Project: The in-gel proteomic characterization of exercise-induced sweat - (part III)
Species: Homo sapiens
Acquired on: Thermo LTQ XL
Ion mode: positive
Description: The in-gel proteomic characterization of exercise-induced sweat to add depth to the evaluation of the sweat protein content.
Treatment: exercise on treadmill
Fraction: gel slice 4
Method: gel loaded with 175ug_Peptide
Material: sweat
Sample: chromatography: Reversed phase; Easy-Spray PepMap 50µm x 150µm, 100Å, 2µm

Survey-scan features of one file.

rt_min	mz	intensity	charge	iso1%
10.19	586.805	7.4e2	-	-
10.19	394.302	5.7e2	-	-
10.31	860.789	6.0e2	-	-
10.31	651.805	4.8e2	-	-
10.42	372.839	8.7e2	-	-
10.42	411.946	7.5e2	-	-
10.42	611.836	5.6e2	-	-
10.51	483.847	8.1e2	-	-
10.51	373.081	5.2e2	-	-
10.51	362.026	4.0e2	-	-
10.51	475.379	3.7e2	-	-
10.62	389.873	7.3e2	-	-
10.62	402.982	5.7e2	-	-
10.62	609.813	4.7e2	-	-
10.73	663.813	7.9e2	-	-
10.73	785.763	7.6e2	-	-
10.73	732.754	4.8e2	-	-
10.84	602.795	9.4e2	-	-
10.84	530.838	7.1e2	-	-
10.84	442.870	4.1e2	-	-
10.96	649.787	1.3e3	-	-
10.96	533.856	7.9e2	-	-
10.96	373.968	7.0e2	-	-
11.07	730.806	1.1e3	-	-
11.07	725.802	8.0e2	-	-
11.07	388.873	7.5e2	-	-
11.07	636.794	7.0e2	-	-
11.16	416.902	2.5e3	-	-
11.16	591.854	9.7e2	-	-
11.16	368.876	9.5e2	-	-
11.16	369.123	8.2e2	-	-
11.16	670.858	6.7e2	-	-
11.27	625.786	4.1e3	-	-
11.27	633.793	1.1e3	-	-
11.27	517.790	8.3e2	-	-
11.27	611.811	6.7e2	-	-
11.27	358.877	5.9e2	-	-
11.27	505.843	3.9e2	-	-
11.38	619.822	1.7e3	-	-
11.38	430.873	1.6e3	-	-
